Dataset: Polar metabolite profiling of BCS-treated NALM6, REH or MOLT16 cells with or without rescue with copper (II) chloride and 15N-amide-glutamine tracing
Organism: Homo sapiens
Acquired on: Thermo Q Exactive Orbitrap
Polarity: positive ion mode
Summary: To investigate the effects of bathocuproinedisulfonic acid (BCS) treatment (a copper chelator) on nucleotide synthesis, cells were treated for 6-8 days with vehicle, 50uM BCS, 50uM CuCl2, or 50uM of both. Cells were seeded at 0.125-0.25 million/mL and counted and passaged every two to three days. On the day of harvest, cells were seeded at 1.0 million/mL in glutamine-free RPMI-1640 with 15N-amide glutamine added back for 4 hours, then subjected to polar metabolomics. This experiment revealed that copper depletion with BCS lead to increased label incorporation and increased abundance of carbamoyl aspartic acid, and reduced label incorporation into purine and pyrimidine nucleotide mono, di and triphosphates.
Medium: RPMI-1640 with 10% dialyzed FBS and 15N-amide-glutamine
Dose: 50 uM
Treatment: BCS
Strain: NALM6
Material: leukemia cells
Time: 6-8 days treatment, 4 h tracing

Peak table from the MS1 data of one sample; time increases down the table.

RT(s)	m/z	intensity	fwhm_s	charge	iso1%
326	149.082	2.3e5	6	-	-
326	170.093	2.3e5	6	-	-
326	166.098	2.3e5	6	-	-
326	168.113	2.3e5	7	-	-
326	99.055	2.3e5	6	-	-
326	193.109	2.2e5	6	-	-
326	156.077	2.1e5	6	-	-
326	175.098	2.1e5	7	-	-
326	152.082	2.1e5	7	-	-
326	138.103	2.1e5	6	-	-
326	139.087	2.0e5	6	-	-
326	123.067	2.0e5	6	-	-
326	184.108	1.9e5	7	-	-
326	126.103	1.9e5	6	-	-
326	127.050	1.8e5	10	-	-
326	128.082	1.8e5	6	-	-
326	165.113	1.8e5	6	-	-
326	137.071	1.7e5	15	-	-
326	139.098	1.7e5	4	-	-
326	157.097	1.6e5	12	-	-
326	138.066	1.5e5	7	-	-
326	194.104	1.4e5	4	-	-
326	148.087	1.4e5	13	-	-
326	207.124	1.3e5	9	-	-
326	84.056	1.3e5	7	-	-
326	165.077	1.3e5	7	-	-
326	176.093	1.2e5	13	-	-
326	153.077	1.1e5	19	-	-
326	164.082	1.1e5	9	-	-
326	188.093	9.7e4	9	-	-
326	206.103	9.1e4	25	-	-
326	134.071	8.7e4	15	-	-
326	256.175	6.6e4	15	-	-
326	182.009	5.9e4	17	-	-
326	161.082	5.7e4	15	-	-
326	102.128	5.5e4	46	-	-
327	130.159	3.8e5	17	-	-
327	350.985	1.2e5	44	-	-
327	529.078	1.2e5	41	-	-
327	91.107	5.9e4	15	-	-
327	209.092	5.8e4	29	-	-
327	123.081	5.8e4	23	-	-
327	128.045	5.5e4	16	-	-
329	810.005	2.5e5	39	-	-
329	211.071	2.1e5	22	-	-
329	414.228	8.4e4	23	-	-
332	188.055	1.5e5	22	-	-
332	247.092	1.3e5	22	-	-
332	219.174	6.0e4	44	-	-
333	241.064	1.1e5	13	-	-
333	266.087	7.9e4	35	-	-
335	193.090	2.5e5	39	-	-
335	229.081	8.2e4	22	-	-
336	98.071	4.6e5	7	-	-
337	791.961	2.6e5	10	-	-
337	90.220	8.5e4	70	-	-
337	123.092	7.2e4	82	-	-
337	163.075	5.8e4	19	-	-
339	204.123	3.7e5	32	1	13
339	112.087	2.7e5	7	-	-
339	140.082	2.7e5	6	-	-
339	151.098	1.9e5	6	-	-
339	73.076	1.6e5	4	-	-
339	216.098	1.2e5	29	-	-
340	90.108	4.1e5	74	-	-
340	418.007	2.4e5	49	-	-
340	810.052	1.8e5	80	-	-
340	90.107	1.4e5	49	-	-
340	276.070	1.1e5	69	-	-
340	217.097	1.1e5	20	-	-
340	128.059	5.5e4	15	-	-
342	215.066	3.9e5	82	-	-
343	129.056	2.3e5	23	-	-
343	403.003	9.7e4	20	-	-
345	287.086	2.9e5	20	-	-
345	417.996	2.5e5	73	-	-
345	814.969	2.0e5	46	-	-
345	697.015	8.8e4	29	-	-
345	431.092	6.7e4	19	-	-
345	209.154	6.3e4	23	-	-
345	272.075	6.2e4	17	-	-
346	108.044	1.8e5	57	-	-
346	869.938	1.4e5	17	-	-
346	103.955	6.5e4	58	-	-
346	201.124	6.0e4	20	-	-
348	309.125	8.0e4	15	-	-
348	155.107	6.8e4	33	-	-
348	537.193	6.5e4	13	-	-
349	528.074	4.7e5	13	-	-
349	336.022	4.0e5	69	-	-
349	382.998	4.0e5	19	-	-
349	179.093	3.0e5	7	-	-
349	348.993	2.8e5	26	-	-
349	112.087	2.8e5	9	-	-
349	163.098	2.1e5	7	-	-
349	406.014	2.0e5	28	-	-
349	320.998	1.9e5	25	-	-
349	132.097	1.8e5	16	-	-
349	152.082	1.8e5	7	-	-
349	778.966	1.7e5	20	-	-
349	380.983	1.6e5	10	-	-
349	581.008	1.5e5	7	-	-
349	294.053	1.4e5	13	-	-
349	760.954	1.3e5	12	-	-
349	398.009	1.3e5	12	-	-
349	195.077	1.2e5	10	-	-
349	188.092	1.2e5	10	-	-
349	140.034	1.1e5	26	-	-
349	382.015	1.1e5	35	-	-
349	395.993	1.1e5	6	-	-
349	245.076	1.0e5	22	-	-
349	90.547	1.0e5	39	-	-
349	345.085	1.0e5	15	-	-
349	127.073	9.8e4	15	-	-
349	362.972	8.9e4	23	-	-
349	204.100	8.5e4	9	-	-
349	253.027	7.4e4	10	-	-
349	133.108	7.1e4	9	-	-
349	332.998	6.7e4	31	-	-
349	144.081	6.7e4	22	-	-
349	172.116	6.5e4	26	-	-
349	242.066	6.5e4	35	-	-
349	169.019	6.4e4	10	-	-
349	396.960	6.0e4	10	-	-
349	172.170	6.0e4	12	-	-
349	151.087	5.9e4	15	-	-
350	222.097	6.2e5	7	-	-
350	415.096	5.8e5	16	1	19
350	137.082	4.7e5	6	-	-
350	140.082	4.3e5	7	-	-
350	204.087	3.7e5	52	-	-
350	309.064	3.6e5	7	-	-
350	221.113	3.5e5	6	-	-
350	151.098	3.4e5	7	-	-
350	231.097	3.1e5	42	-	-
350	136.087	3.1e5	6	-	-
350	398.975	2.8e5	17	-	-
350	158.118	2.5e5	36	-	-
350	346.977	2.5e5	39	-	-
350	122.071	2.3e5	7	-	-
350	153.042	2.3e5	33	-	-
350	184.006	2.3e5	26	-	-
350	123.067	2.2e5	10	-	-
350	154.098	2.2e5	10	-	-
350	239.066	2.0e5	7	-	-
350	535.092	2.0e5	13	-	-
350	127.087	2.0e5	9	-	-
350	126.066	1.9e5	7	-	-
350	438.059	1.9e5	69	1	31
350	140.017	1.8e5	38	-	-
350	156.077	1.8e5	12	-	-
350	126.103	1.6e5	13	-	-
350	161.092	1.6e5	6	-	-
350	165.996	1.6e5	13	-	-
350	172.061	1.6e5	42	-	-
350	149.082	1.5e5	10	-	-
350	190.108	1.5e5	12	-	-
350	150.001	1.5e5	38	-	-
350	353.004	1.4e5	47	-	-
350	199.984	1.3e5	20	-	-
350	191.027	1.2e5	35	-	-
350	122.006	1.1e5	55	-	-
350	304.050	1.1e5	15	-	-
350	202.109	1.1e5	7	-	-
350	217.118	1.1e5	7	-	-
350	381.990	1.0e5	15	-	-
350	285.071	9.6e4	23	-	-
350	667.009	9.5e4	23	-	-
350	165.077	9.1e4	10	-	-
350	145.097	8.1e4	7	-	-
350	155.045	7.5e4	35	-	-
350	215.102	7.1e4	9	-	-
350	293.040	6.9e4	62	-	-
350	145.134	6.4e4	52	-	-
350	200.056	6.2e4	98	-	-
350	152.034	6.2e4	61	-	-
352	162.076	5.7e5	19	-	-
352	168.090	1.2e5	15	-	-
352	214.180	6.5e4	106	-	-
353	138.116	6.3e5	19	-	-
353	133.099	1.7e5	19	-	-
353	169.015	1.5e5	53	-	-
353	302.988	1.5e5	33	-	-
353	526.022	1.1e5	19	-	-
353	173.129	1.1e5	20	-	-
353	91.107	9.4e4	25	-	-
353	300.200	5.9e4	83	-	-
353	182.190	5.6e4	80	-	-
355	352.015	2.6e5	54	-	-
355	560.044	1.9e5	16	-	-
355	103.050	1.7e5	17	-	-
355	139.125	7.7e4	9	-	-
355	237.163	6.9e4	196	-	-
355	567.061	6.0e4	13	-	-
355	193.159	5.8e4	76	-	-
356	235.092	2.3e5	19	-	-
356	175.071	2.3e5	22	-	-
356	289.071	1.2e5	36	-	-
356	225.087	1.1e5	26	-	-
356	768.547	7.0e4	18	-	-
